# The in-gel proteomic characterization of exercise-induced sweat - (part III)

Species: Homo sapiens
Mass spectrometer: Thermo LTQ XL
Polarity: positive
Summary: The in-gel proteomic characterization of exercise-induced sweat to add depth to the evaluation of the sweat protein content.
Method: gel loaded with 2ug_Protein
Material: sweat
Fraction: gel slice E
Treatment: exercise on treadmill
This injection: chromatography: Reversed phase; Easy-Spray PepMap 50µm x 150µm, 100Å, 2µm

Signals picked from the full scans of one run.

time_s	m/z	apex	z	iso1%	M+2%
446	611.182	9.4e2	-	-	-
463	894.817	4.6e3	-	-	-
471	660.877	4.0e4	-	-	-
471	597.921	7.3e3	-	-	-
471	441.923	7.1e3	-	-	-
471	486.895	6.1e3	-	-	-
471	577.901	5.2e3	-	-	-
471	724.871	4.4e3	-	-	-
478	406.936	2.9e4	-	-	-
478	845.790	5.3e3	-	-	-
478	471.944	5.0e3	-	-	-
478	507.892	4.3e3	-	-	-
478	1070.798	3.1e3	-	-	-
486	591.850	6.2e3	-	-	-
486	444.888	4.6e3	-	-	-
494	590.866	8.8e3	-	-	-
494	560.870	8.5e3	-	-	-
494	360.901	7.4e3	-	-	-
494	956.803	6.0e3	-	-	-
494	580.863	4.8e3	-	-	-
494	844.923	4.8e3	-	-	-
494	844.801	4.4e3	-	-	-
494	366.911	4.3e3	-	-	-
494	836.879	3.8e3	-	-	-
494	554.854	3.7e3	-	-	-
501	362.940	1.6e4	-	-	-
501	687.833	9.2e3	-	-	-
501	676.846	6.0e3	-	-	-
501	888.841	5.9e3	-	-	-
501	975.794	5.3e3	-	-	-
501	840.833	4.9e3	-	-	-
501	1101.834	3.4e3	-	-	-
501	524.957	3.1e3	-	-	-
501	1596.805	2.9e3	-	-	-
509	383.917	9.1e3	-	-	-
509	620.832	6.3e3	-	-	-
509	690.909	6.0e3	-	-	-
509	943.882	5.3e3	-	-	-
509	555.835	5.1e3	-	-	-
509	861.802	4.8e3	-	-	-
509	848.894	4.6e3	-	-	-
509	716.835	3.8e3	-	-	-
509	530.859	3.5e3	-	-	-
517	796.858	8.8e3	-	-	-
517	663.858	7.2e3	-	-	-
517	931.831	6.4e3	-	-	-
517	422.906	6.1e3	-	-	-
517	405.952	4.6e3	-	-	-
517	436.967	4.5e3	-	-	-
525	478.865	1.2e4	-	-	-
525	721.885	7.3e3	-	-	-
525	456.883	6.0e3	-	-	-
525	1082.798	5.2e3	-	-	-
525	599.870	4.1e3	-	-	-
525	508.876	4.0e3	-	-	-
525	1216.809	3.9e3	-	-	-
532	585.910	1.4e4	-	-	-
532	716.934	9.1e3	-	-	-
532	496.928	8.3e3	-	-	-
532	524.900	6.7e3	-	-	-
532	429.951	6.3e3	-	-	-
532	454.900	5.8e3	-	-	-
532	567.907	5.4e3	-	-	-
532	572.863	5.3e3	-	-	-
532	402.971	4.7e3	-	-	-
532	747.890	3.7e3	-	-	-
540	428.994	4.3e4	1	9	-
540	709.814	1.1e4	-	-	-
540	843.870	6.2e3	1	62	-
540	754.881	5.2e3	-	-	-
540	400.983	4.3e3	-	-	-
547	564.968	2.6e4	-	-	-
547	568.884	2.5e4	-	-	-
547	725.853	1.2e4	-	-	-
547	704.859	6.7e3	-	-	-
547	1096.883	6.3e3	-	-	-
547	911.823	5.6e3	-	-	-
555	479.899	9.3e3	-	-	-
555	582.855	6.6e3	-	-	-
555	574.847	5.7e3	-	-	-
555	578.869	4.1e3	-	-	-
563	857.833	1.2e4	-	-	-
563	812.890	7.5e3	-	-	-
563	540.870	6.5e3	-	-	-
563	661.880	6.3e3	-	-	-
563	662.933	5.2e3	-	-	-
563	520.942	4.4e3	-	-	-
570	480.903	1.1e4	-	-	-
570	868.909	8.9e3	-	-	-
570	1239.820	8.1e3	-	-	-
570	829.832	6.6e3	-	-	-
570	544.968	6.1e3	-	-	-
578	444.932	5.2e4	-	-	-
578	544.885	3.4e4	-	-	-
578	580.958	1.5e4	-	-	-
578	367.945	1.0e4	-	-	-
578	964.903	8.5e3	-	-	-
578	472.901	8.0e3	-	-	-
578	730.807	7.7e3	-	-	-
578	754.829	6.6e3	-	-	-
578	1020.813	5.9e3	-	-	-
578	1358.763	5.4e3	-	-	-
578	673.884	5.0e3	-	-	-
578	866.825	5.0e3	-	-	-
586	464.938	2.0e4	-	-	-
586	573.839	1.2e4	-	-	-
586	468.987	1.0e4	-	-	-
586	1082.815	7.9e3	-	-	-
586	804.902	7.5e3	-	-	-
586	756.880	5.8e3	-	-	-
586	885.939	5.7e3	-	-	-
586	866.784	4.7e3	-	-	-
594	839.822	1.5e4	-	-	-
594	682.879	1.3e4	-	-	-
594	838.838	1.1e4	-	-	-
594	407.012	1.1e4	-	-	-
594	418.994	7.5e3	-	-	-
594	870.794	7.5e3	-	-	-
594	367.081	6.1e3	-	-	-
594	675.850	6.0e3	-	-	-
601	699.905	3.0e4	-	-	-
601	694.950	2.4e4	-	-	-
601	426.921	2.2e4	-	-	-
601	484.964	1.2e4	-	-	-
601	863.846	9.7e3	-	-	-
601	693.857	8.7e3	-	-	-
601	830.833	7.8e3	-	-	-
601	726.837	6.4e3	-	-	-
601	847.857	6.3e3	-	-	-
609	503.915	2.1e4	-	-	-
609	458.921	1.5e4	-	-	-
609	1142.797	1.0e4	-	-	-
609	830.881	8.1e3	-	-	-
609	999.823	6.6e3	-	-	-
616	562.973	1.6e5	-	-	-
616	660.856	2.7e4	-	-	-
616	425.944	9.6e3	-	-	-
624	443.949	4.2e4	-	-	-
624	350.946	3.0e4	-	-	-
624	504.899	2.5e4	-	-	-
624	563.930	2.1e4	-	-	-
624	728.875	1.8e4	-	-	-
624	466.914	1.6e4	-	-	-
624	699.951	1.2e4	-	-	-
624	501.990	1.2e4	-	-	-
624	467.948	1.1e4	-	-	-
624	890.891	1.0e4	-	-	-
624	526.958	9.7e3	-	-	-
624	594.974	8.9e3	-	-	-
624	812.861	8.9e3	-	-	-
624	754.916	8.0e3	-	-	-
632	540.915	1.4e5	1	10	-
632	789.898	1.4e5	1	16	-
632	652.945	4.0e4	-	-	-
632	677.888	2.8e4	-	-	-
632	774.851	1.7e4	-	-	-
632	694.903	1.7e4	-	-	-
632	749.854	1.3e4	-	-	-
632	1349.796	1.3e4	-	-	-
632	602.890	1.3e4	-	-	-
632	656.838	1.2e4	-	-	-
632	718.935	1.2e4	-	-	-
632	984.827	1.1e4	-	-	-
632	773.870	1.1e4	-	-	-
632	911.822	9.2e3	-	-	-
632	835.877	8.5e3	-	-	-
632	463.955	8.2e3	-	-	-
632	841.885	7.7e3	-	-	-
632	861.803	6.6e3	-	-	-
639	556.957	1.5e5	-	-	-
639	792.858	7.7e4	-	-	-
639	714.888	3.2e4	-	-	-
639	600.894	3.2e4	-	-	-
639	678.871	2.7e4	-	-	-
639	1077.939	2.5e4	-	-	-
639	440.911	2.2e4	-	-	-
639	563.976	2.1e4	-	-	-
639	905.867	1.5e4	-	-	-
639	1115.878	1.5e4	-	-	-
639	1196.885	1.2e4	-	-	-
639	1060.914	1.1e4	-	-	-
639	887.871	1.0e4	-	-	-
639	604.885	8.0e3	-	-	-
639	1104.879	7.6e3	-	-	-
639	620.900	6.2e3	-	-	-
647	966.829	9.1e4	-	-	-
647	671.936	7.3e4	-	-	-
647	521.925	6.7e4	-	-	-
647	617.907	5.0e4	1	16	-
647	1367.804	4.8e4	1	25	-
647	1090.916	3.8e4	-	-	-
647	713.903	3.2e4	-	-	-
647	538.952	2.8e4	-	-	-
647	736.868	2.5e4	-	-	-
647	563.900	2.3e4	-	-	-
647	946.919	2.0e4	-	-	-
647	1019.860	1.9e4	-	-	-
647	807.985	1.2e4	-	-	-
647	802.978	1.1e4	-	-	-
647	984.873	1.1e4	-	-	-
647	1094.808	1.0e4	-	-	-
647	1102.879	9.7e3	-	-	-
655	809.885	1.9e5	-	-	-
655	557.941	1.2e5	-	-	-
655	832.850	8.9e4	1	23	-
655	696.876	8.7e4	-	-	-
655	1097.848	7.6e4	1	20	-
655	1360.872	5.7e4	-	-	-
655	850.861	5.0e4	-	-	-
655	446.928	4.8e4	-	-	-
655	558.926	4.6e4	-	-	-
655	1384.831	3.2e4	-	-	-
655	1276.776	3.0e4	-	-	-
655	1508.735	2.7e4	-	-	-
655	1042.847	1.7e4	-	-	-
655	1271.822	1.7e4	-	-	-
655	902.848	1.6e4	-	-	-
655	1084.791	1.4e4	-	-	-
655	1425.793	1.3e4	-	-	-
655	1342.867	1.0e4	-	-	-
655	830.925	1.0e4	-	-	-
655	407.932	9.9e3	-	-	-
655	1095.946	9.7e3	-	-	-
655	1644.713	9.1e3	-	-	-
655	1541.775	8.8e3	-	-	-
663	675.905	2.6e5	-	-	-
663	810.868	2.5e5	-	-	-
663	1193.831	1.5e5	1	21	-
663	827.895	1.5e5	-	-	-
663	1210.858	8.3e4	1	27	-
663	698.948	7.3e4	-	-	-
663	1062.811	7.0e4	1	18	-
663	983.857	6.9e4	-	-	-
663	906.850	6.6e4	1	24	-
663	1599.761	5.8e4	1	26	26
663	941.886	5.3e4	-	-	-
663	922.893	4.8e4	-	-	-
663	940.904	4.8e4	-	-	-
663	870.847	4.3e4	-	-	-
663	1236.785	4.1e4	1	33	-
663	1498.824	3.6e4	1	31	-
663	352.942	3.5e4	-	-	-
663	1503.780	3.5e4	-	-	-
663	988.813	3.0e4	-	-	-
663	808.904	2.8e4	-	-	-
663	910.822	2.7e4	-	-	-
663	445.944	2.5e4	-	-	-
663	522.910	2.4e4	-	-	-
663	1001.866	2.1e4	1	45	-
663	596.872	2.1e4	-	-	-
663	998.826	2.1e4	-	-	-
663	968.904	1.5e4	-	-	-
663	732.897	1.4e4	1	71	92
663	1101.821	1.4e4	-	-	-
663	716.884	1.4e4	-	-	-
663	731.912	1.3e4	-	-	-
663	832.927	1.3e4	-	-	-
663	964.872	1.3e4	-	-	-
663	802.948	1.3e4	-	-	-
663	926.876	1.2e4	-	-	-
663	688.961	1.1e4	-	-	-
663	700.944	1.1e4	-	-	-
663	737.901	9.6e3	-	-	-
663	1143.838	7.6e3	-	-	-
670	828.879	2.4e5	1	24	-
670	658.879	1.4e5	1	17	-
670	1594.804	9.8e4	1	26	17
670	676.890	8.8e4	-	-	-
670	1198.787	8.7e4	1	25	-
670	1114.876	8.4e4	-	-	-
670	927.848	8.1e4	-	-	-
670	1119.832	6.8e4	1	21	-
670	1079.836	4.6e4	-	-	-
670	1372.758	4.3e4	-	-	-
670	1463.785	3.9e4	1	42	-
670	807.905	3.1e4	-	-	-
670	814.917	2.9e4	-	-	-
670	1864.759	2.9e4	1	40	-
670	1089.934	2.9e4	-	-	-
670	687.976	2.8e4	-	-	-
670	1389.787	2.7e4	-	-	-
670	1061.833	2.7e4	-	-	-
670	1082.894	2.6e4	-	-	-
670	561.912	2.5e4	-	-	-
670	1000.882	2.4e4	-	-	-
670	872.844	2.4e4	-	-	-
670	1253.812	2.4e4	-	-	-
670	952.796	2.1e4	-	-	-
670	1369.798	2.1e4	-	-	-
670	1157.828	1.9e4	-	-	-
670	952.833	1.9e4	-	-	-
670	584.955	1.8e4	-	-	-
670	1005.838	1.7e4	-	-	-
670	1637.756	1.7e4	-	-	-
670	1239.825	1.7e4	-	-	-
670	672.954	1.6e4	-	-	-
670	1410.758	1.6e4	-	-	-
670	1091.926	1.6e4	-	-	-
670	1233.817	1.6e4	-	-	-
670	1220.768	1.5e4	-	-	-
670	1111.836	1.4e4	-	-	-
670	695.896	1.2e4	-	-	-
670	1478.830	1.1e4	-	-	-
670	943.882	1.1e4	-	-	-
670	1506.733	1.0e4	-	-	-
670	1546.730	1.0e4	-	-	-
670	1314.771	7.3e3	-	-	-
678	928.832	2.8e5	1	20	-
678	562.897	2.1e5	-	-	-
678	946.842	1.4e5	1	28	-
678	806.925	1.4e5	1	10	-
678	1059.852	1.1e5	1	25	-
678	945.859	8.3e4	-	-	-
678	1102.803	8.2e4	1	22	56
678	1215.813	7.1e4	1	27	-
678	693.916	6.9e4	-	-	-
678	1078.860	6.6e4	-	-	-
678	791.879	5.1e4	-	-	-
678	814.842	3.7e4	-	-	-
678	746.886	3.4e4	-	-	-
678	1616.788	3.3e4	1	35	31
678	1140.801	3.2e4	1	37	-
678	614.882	3.1e4	-	-	-
678	1095.872	3.0e4	1	64	-
678	1332.764	3.0e4	1	28	-
678	1006.821	2.9e4	-	-	-
678	924.850	2.9e4	-	-	-
678	796.832	2.8e4	-	-	-
678	849.877	2.6e4	-	-	-
678	1468.741	2.6e4	-	-	-
678	997.845	2.4e4	-	-	-
678	1191.932	2.3e4	-	-	-
678	884.836	2.3e4	-	-	-
678	1768.778	2.2e4	-	-	-
678	697.887	2.1e4	-	-	-
678	1461.885	2.1e4	-	-	-
678	826.911	2.1e4	-	-	-
678	1071.923	2.1e4	-	-	-
678	834.923	2.1e4	-	-	-
678	856.815	1.9e4	-	-	-
678	1214.829	1.9e4	-	-	-
678	543.907	1.9e4	-	-	-
678	1044.811	1.7e4	-	-	-
678	957.786	1.5e4	-	-	-
678	1412.755	1.5e4	-	-	-
678	793.859	1.4e4	-	-	-
678	1172.801	1.4e4	-	-	-
678	655.928	1.3e4	-	-	-
678	1485.771	1.2e4	-	-	-
678	1654.784	1.2e4	-	-	-
678	1024.813	1.2e4	-	-	-
678	1733.741	1.1e4	-	-	-
678	1293.803	1.1e4	-	-	-
678	962.884	1.1e4	-	-	-
678	710.864	1.1e4	-	-	-
678	448.904	1.1e4	-	-	-
686	1329.806	2.2e5	1	26	16
686	692.854	9.6e4	1	14	-
686	1334.762	9.3e4	1	32	-
686	1041.842	9.1e4	-	-	-
686	801.969	8.6e4	-	-	-
686	1064.807	6.8e4	1	34	-
686	1124.786	3.6e4	-	-	-
686	698.871	3.5e4	-	-	-
686	1238.780	3.4e4	1	36	-
686	1100.823	3.4e4	-	-	-
686	1036.886	3.3e4	-	-	-
686	1072.906	3.1e4	1	33	-
686	967.838	3.0e4	-	-	-
686	1480.814	3.0e4	1	40	38
686	1341.877	2.3e4	-	-	-
686	914.799	2.2e4	-	-	-
686	813.860	2.1e4	-	-	-
686	942.896	2.0e4	-	-	-
686	715.873	2.0e4	-	-	-
686	948.818	1.9e4	1	50	-
686	582.889	1.7e4	-	-	-
686	1642.709	1.7e4	-	-	-
686	1115.810	1.5e4	-	-	-
686	1366.826	1.5e4	-	-	-
686	1467.776	1.5e4	-	-	-
686	1869.715	1.5e4	-	-	-
686	1008.815	1.5e4	-	-	-
686	985.853	1.4e4	-	-	-
686	1180.792	1.3e4	-	-	-
686	950.894	1.3e4	-	-	-
686	1427.786	1.3e4	-	-	-
686	1175.829	1.3e4	-	-	-
686	1023.847	1.2e4	-	-	-
686	1504.775	1.1e4	-	-	-
686	720.930	1.0e4	-	-	-
686	1256.865	9.8e3	-	-	-
686	987.828	9.7e3	-	-	-
686	909.845	9.6e3	-	-	-
686	854.911	9.3e3	-	-	-
686	1290.770	9.0e3	-	-	-
686	1778.688	8.7e3	-	-	-
693	968.825	1.1e5	1	17	-
693	925.873	8.5e4	-	-	-
693	950.814	8.4e4	1	27	-
